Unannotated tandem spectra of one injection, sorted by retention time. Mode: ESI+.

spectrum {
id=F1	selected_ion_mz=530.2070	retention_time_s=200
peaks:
337.1292=30
338.1101=34
399.1627=22
457.1500=30
473.1368=24
473.1924=24
484.2617=24
486.2250=24
487.1789=22
497.1898=22
511.1673=23
511.1957=28
512.1423=22
512.1829=100
513.1447=35
513.2050=43
513.2424=31
514.1616=50
514.1861=34
514.2089=61
515.1991=66
515.2678=25
}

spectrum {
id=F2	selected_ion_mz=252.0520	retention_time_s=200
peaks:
172.0745=31
197.1071=32
209.0967=35
210.0696=32
210.0883=32
210.1107=30
211.0915=49
212.0720=29
213.0560=32
223.0997=37
224.1056=43
225.0973=65
226.0910=100
226.1253=36
227.0699=47
227.1210=52
228.1022=29
236.0699=59
236.1041=32
236.1201=29
238.0800=40
238.1192=31
}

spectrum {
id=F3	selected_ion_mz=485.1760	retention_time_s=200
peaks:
269.0938=28
376.1479=35
414.1630=28
425.1666=27
426.1565=36
426.2019=29
441.2178=27
442.1890=31
456.1900=32
466.1465=29
466.1821=89
466.2186=34
467.1746=83
467.2474=31
468.1338=43
468.1813=94
469.1391=29
469.1775=83
469.2085=40
470.1230=46
470.1663=100
470.2089=76
}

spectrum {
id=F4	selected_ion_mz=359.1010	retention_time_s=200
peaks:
235.0876=100
236.0915=24
237.1026=24
342.1327=7
}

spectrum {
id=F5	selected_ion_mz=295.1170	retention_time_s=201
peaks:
145.0656=13
187.0383=7
250.0969=6
252.1045=13
253.1185=9
254.0820=18
256.0938=8
266.0835=8
268.0963=12
268.1367=8
269.0804=11
270.1100=6
277.0896=16
277.1609=34
278.0777=7
278.1150=15
278.1623=12
279.0651=8
280.0953=14
281.1231=6
282.0513=100
283.0579=12
}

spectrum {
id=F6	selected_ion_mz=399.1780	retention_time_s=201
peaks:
339.1017=26
354.1346=29
354.1623=34
354.2007=36
355.1377=31
355.2049=32
356.1537=42
357.1450=50
359.1348=39
360.1333=27
367.1132=33
370.1406=32
380.1207=30
380.1420=44
381.1467=100
381.1834=50
382.1349=60
382.1680=49
383.1593=57
384.1127=59
384.1453=51
384.1701=30
}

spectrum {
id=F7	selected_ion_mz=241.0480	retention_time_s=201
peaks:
135.0918=38
198.0892=56
198.1069=37
199.0913=35
202.0818=55
203.0789=35
212.0733=51
212.1035=59
213.0545=52
214.0852=76
214.1198=51
215.0889=53
216.0977=47
223.0780=48
224.0679=92
225.0649=76
226.0445=60
226.0872=56
227.0594=45
229.0952=78
230.1050=80
241.0459=100
}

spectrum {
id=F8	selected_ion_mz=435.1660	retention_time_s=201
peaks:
277.1901=50
294.1231=22
374.1462=23
375.1152=22
376.1393=30
388.1651=32
389.1502=22
391.1387=24
392.1578=28
406.1650=23
416.1528=65
417.1238=30
417.1489=77
417.1829=45
418.1269=69
418.1653=63
418.1816=35
419.1245=23
419.1673=86
420.1479=100
420.1885=36
421.1353=24
}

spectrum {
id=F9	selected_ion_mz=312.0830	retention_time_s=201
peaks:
203.0802=12
216.1038=23
254.0784=12
254.1192=13
256.1073=13
268.0924=15
268.1341=16
269.0901=19
269.1245=22
270.1120=20
283.1378=10
294.1109=19
295.0905=13
295.1158=19
296.0821=24
296.0996=19
296.1345=13
297.0963=16
297.1232=26
297.1624=10
298.1091=17
312.0803=100
}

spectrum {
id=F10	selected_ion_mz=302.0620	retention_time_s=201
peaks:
167.0824=39
241.0953=30
244.0988=51
246.1233=31
256.0972=32
258.1089=60
259.1052=29
259.1446=54
260.0953=35
260.1283=39
263.1364=32
264.0312=31
270.1132=29
272.0863=32
274.1451=30
283.1539=29
284.0915=96
284.1314=89
285.1224=100
286.1038=85
286.1457=68
288.1161=39
}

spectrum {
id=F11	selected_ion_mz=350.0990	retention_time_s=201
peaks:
226.0854=29
305.1172=10
307.1411=10
308.1274=18
308.1542=11
309.1172=14
321.1257=18
322.1076=13
323.1427=11
331.1801=10
332.0930=12
332.1298=23
332.1621=14
333.1084=10
333.1307=15
334.1100=46
334.1422=27
335.0994=17
335.1382=16
336.1184=18
336.1438=12
350.0988=100
}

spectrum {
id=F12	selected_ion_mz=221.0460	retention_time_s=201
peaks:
174.0889=31
177.1362=36
178.0873=32
179.0891=31
180.0526=36
181.0798=100
183.9312=36
191.0710=33
193.0577=35
193.0944=40
194.0945=40
195.0910=65
196.0738=68
196.1057=31
202.0626=30
205.0608=69
205.0916=32
206.0659=44
206.0887=72
207.0670=34
207.0838=44
208.0660=32
}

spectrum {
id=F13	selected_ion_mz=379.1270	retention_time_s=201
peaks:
298.1075=8
335.1481=10
336.1201=6
336.1614=7
337.1015=7
337.1660=11
338.1017=8
339.1136=6
360.1219=9
360.1556=8
361.1184=9
361.1572=6
362.1022=11
362.1315=20
362.1601=14
362.1924=6
363.0912=6
363.1226=19
363.1674=10
364.1205=15
364.1567=12
379.1273=100
}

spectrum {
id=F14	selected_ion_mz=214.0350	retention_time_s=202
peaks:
171.0845=56
172.0794=79
174.0595=48
175.0854=57
176.0746=56
185.0715=67
185.0868=56
186.0788=49
186.0907=100
187.0455=73
187.0734=52
187.0881=66
188.0725=79
188.1035=68
190.0802=56
198.0535=65
198.0741=82
198.0903=56
199.0580=72
199.0761=55
200.0667=59
212.0708=60
}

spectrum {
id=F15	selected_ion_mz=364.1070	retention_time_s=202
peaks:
304.0989=32
306.1124=25
320.1257=27
322.1109=36
325.1127=28
326.1347=23
336.1247=37
338.1304=29
346.1102=62
346.1455=41
346.1695=24
347.1114=28
347.1412=40
347.1727=25
348.0863=64
348.1233=100
348.1637=39
349.0926=23
349.1177=63
349.1721=32
350.1028=31
350.1381=35
}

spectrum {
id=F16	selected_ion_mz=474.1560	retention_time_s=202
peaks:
271.1074=21
416.1463=11
428.2171=7
433.1278=10
448.2032=9
455.1493=14
455.2068=9
456.1215=7
456.1432=8
456.1645=9
456.1933=16
457.1295=14
457.1773=19
457.2121=11
458.1349=13
458.1635=14
458.1917=12
458.2236=11
459.1500=11
459.1768=15
460.1672=11
474.1498=100
}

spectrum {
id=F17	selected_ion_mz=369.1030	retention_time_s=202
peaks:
255.1113=31
309.0867=26
309.1137=25
310.1031=32
312.1214=37
324.1251=30
326.1561=31
329.1732=28
331.1839=100
340.1109=28
350.1082=46
350.1418=71
351.0977=42
351.1333=59
351.1706=31
352.1119=34
352.1415=74
352.1706=38
353.1146=72
353.1524=46
354.0948=29
354.1713=33
}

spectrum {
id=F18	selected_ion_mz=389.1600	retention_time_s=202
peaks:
329.1139=9
329.1468=9
330.1353=11
343.1708=11
344.1443=11
345.1192=10
346.1750=10
347.1598=10
350.1402=12
370.1887=10
371.0832=10
371.1423=20
371.1815=10
372.1133=10
372.1530=15
373.1113=18
373.1470=11
374.1042=12
374.1395=35
375.1288=16
389.1552=100
}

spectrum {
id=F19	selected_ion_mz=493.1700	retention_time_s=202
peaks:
302.1465=39
340.1471=29
414.1476=35
433.1274=43
449.1279=26
450.1675=29
450.1959=35
451.1392=47
474.1603=83
474.1962=63
474.2281=29
475.1346=54
475.1821=77
476.1346=53
476.1704=100
476.2209=55
477.1544=38
477.1979=95
477.2456=48
478.1237=35
478.1646=82
478.2238=27
}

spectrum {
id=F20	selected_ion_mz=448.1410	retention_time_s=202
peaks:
218.1021=24
256.1223=33
389.1339=26
390.1382=23
401.1908=28
402.1389=22
403.1533=27
405.1436=46
419.1552=26
419.2010=22
429.1911=55
430.1271=26
430.1474=37
430.1693=41
431.1595=79
431.2147=31
432.1475=100
432.1856=53
432.2402=24
433.1334=90
433.1837=47
434.1667=38
}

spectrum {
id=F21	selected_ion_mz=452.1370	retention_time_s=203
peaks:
392.1328=28
393.1638=29
406.1408=31
408.1347=27
408.1870=34
409.1341=25
409.1689=27
410.1313=27
433.1319=49
433.1735=58
434.1239=27
434.1634=100
434.2209=28
435.1029=33
435.1529=75
435.2010=29
435.2356=26
436.1322=51
436.1648=90
436.2115=35
437.1616=41
437.1891=35
}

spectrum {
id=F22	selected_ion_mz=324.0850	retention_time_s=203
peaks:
114.0560=15
256.1049=17
265.0876=18
266.0924=13
266.1189=16
267.1044=18
280.0991=14
282.1128=25
285.1073=31
295.0950=15
296.1286=23
298.1088=16
306.1132=34
307.0955=31
307.1479=14
308.1013=14
308.1278=33
309.1111=20
309.1295=15
310.1013=26
310.1340=14
324.0835=100
}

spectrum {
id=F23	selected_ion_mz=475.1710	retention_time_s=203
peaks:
405.2233=24
430.1609=23
431.1535=24
431.1847=22
433.1335=100
433.1867=22
434.1366=33
435.1429=22
435.1731=64
445.1446=21
449.1653=22
456.1458=40
456.1854=55
456.2277=22
457.1902=30
458.1555=32
458.1819=40
459.1309=32
459.1618=33
459.1898=36
460.1349=45
460.1798=77
}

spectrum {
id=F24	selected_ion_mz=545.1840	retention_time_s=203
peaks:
386.1678=9
386.2326=44
414.2219=24
484.1597=11
486.1635=9
486.1964=9
502.1586=13
526.1549=11
526.1776=14
526.2153=17
526.2659=14
527.1361=9
527.1840=27
528.1724=24
528.2038=10
528.2307=11
529.1588=17
529.2057=16
529.2411=12
530.1837=24
530.2261=24
545.1813=100
}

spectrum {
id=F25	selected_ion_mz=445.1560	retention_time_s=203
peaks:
174.1275=62
298.1737=68
342.1402=42
385.1413=61
386.1680=51
398.1675=55
400.2241=86
404.1395=60
412.1432=50
426.1590=84
427.1198=57
427.1613=59
427.1965=45
428.1162=62
428.1420=68
428.1752=51
428.1966=51
429.1462=66
429.1787=81
430.1375=57
430.1593=48
430.1853=100
}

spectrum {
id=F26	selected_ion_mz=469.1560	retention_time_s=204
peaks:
389.1478=29
408.1384=52
411.1515=25
423.1595=28
425.1987=26
426.1975=30
436.1454=34
439.1545=27
440.1741=42
441.1803=30
450.1488=100
450.1989=46
451.1447=49
451.1759=45
452.1451=34
452.1729=47
452.2066=40
453.1335=49
453.2007=63
454.1445=62
454.1695=41
454.1969=25
}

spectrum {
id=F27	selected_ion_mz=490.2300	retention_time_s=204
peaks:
430.1694=12
433.1324=20
446.1757=10
447.1464=12
448.1854=10
449.1278=19
450.1467=22
451.1469=20
471.1624=16
471.1978=10
472.1477=26
472.1937=26
473.1444=18
473.1700=18
473.2066=17
474.1461=15
474.1834=40
475.1492=28
475.1873=15
475.2523=10
476.1681=18
490.2288=100
}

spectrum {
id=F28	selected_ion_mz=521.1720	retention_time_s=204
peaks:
208.1069=24
383.2226=12
477.1712=8
478.2052=7
480.1645=6
490.1613=6
492.1727=6
502.1850=16
503.1697=15
503.2191=9
504.1592=9
504.1983=12
504.2368=6
504.2848=100
505.1656=7
505.1959=13
505.2887=34
506.1588=11
506.1821=6
506.2209=9
506.2884=10
521.1705=28
}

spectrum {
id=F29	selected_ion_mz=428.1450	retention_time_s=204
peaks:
368.1538=45
370.1689=47
384.1819=41
385.1575=55
386.1188=56
388.1193=52
398.1559=40
399.1558=39
402.2024=42
409.1768=70
410.1324=50
410.1506=71
410.1702=48
410.1959=43
411.1433=71
411.1648=45
412.1231=100
412.1504=70
412.1731=52
413.1348=79
413.1706=51
413.1978=45
}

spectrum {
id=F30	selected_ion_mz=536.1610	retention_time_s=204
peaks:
334.1063=14
344.2220=100
345.2179=15
372.2140=24
373.2077=13
476.1809=13
491.1909=12
492.1924=17
503.1958=14
505.1970=12
517.1666=13
517.2056=20
518.1830=46
518.2338=19
519.1661=15
519.1881=12
519.2311=30
520.1652=20
520.2184=26
521.1755=21
521.2266=24
526.0230=12
}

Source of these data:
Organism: Lecanicillium psalliotae
Instrument: Xevo TQ MS
Medium: coffee
Strain: H35
Data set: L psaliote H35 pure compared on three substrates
